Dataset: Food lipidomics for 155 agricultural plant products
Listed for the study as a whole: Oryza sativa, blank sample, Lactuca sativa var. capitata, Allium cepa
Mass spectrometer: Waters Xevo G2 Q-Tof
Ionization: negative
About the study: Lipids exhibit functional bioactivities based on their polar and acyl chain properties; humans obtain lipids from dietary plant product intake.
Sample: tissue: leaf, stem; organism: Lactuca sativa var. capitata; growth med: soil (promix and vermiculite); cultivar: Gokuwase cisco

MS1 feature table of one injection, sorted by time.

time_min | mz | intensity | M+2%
13.47 | 203.9391 | 3.7e2 | -
13.48 | 251.9954 | 1.8e2 | -
13.48 | 184.9180 | 4.5e2 | -
13.48 | 168.9043 | 3.7e2 | -
13.48 | 236.7684 | 1.6e2 | -
13.49 | 205.9367 | 2.3e2 | -
13.49 | 280.8197 | 1.8e2 | -
13.49 | 137.0097 | 2.2e2 | -
13.50 | 232.7657 | 5.1e2 | -
13.50 | 180.8409 | 4.8e2 | -
13.50 | 178.9764 | 3.8e2 | -
13.50 | 278.7383 | 2.3e2 | -
13.51 | 162.8405 | 2.0e2 | -
13.51 | 171.9615 | 1.7e2 | -
13.52 | 174.9557 | 3.4e2 | -
13.52 | 322.7134 | 3.0e2 | -
13.52 | 205.9411 | 3.0e2 | -
13.52 | 210.9492 | 5.7e2 | -
13.52 | 166.9135 | 1.9e2 | -
13.53 | 134.8641 | 6.3e2 | -
13.53 | 189.8600 | 2.4e2 | -
13.53 | 224.9028 | 2.0e2 | -
13.53 | 320.7131 | 1.5e2 | -
13.54 | 168.9085 | 2.5e2 | -
13.54 | 251.9945 | 2.1e2 | -
13.54 | 137.0366 | 1.5e2 | -
13.55 | 280.8138 | 2.8e2 | -
13.55 | 142.8859 | 2.3e2 | -
13.55 | 219.8499 | 1.6e2 | -
13.56 | 280.8186 | 3.3e2 | -
13.56 | 278.7397 | 2.8e2 | -
13.56 | 142.8792 | 1.7e2 | -
13.57 | 206.9733 | 3.2e2 | -
13.57 | 162.8375 | 2.1e2 | -
13.57 | 232.7668 | 4.2e2 | -
13.57 | 228.9770 | 3.0e2 | -
13.57 | 146.9625 | 1.9e2 | -
13.57 | 137.0087 | 1.7e2 | -
13.57 | 341.0488 | 1.5e2 | -
13.59 | 146.9390 | 2.8e2 | -
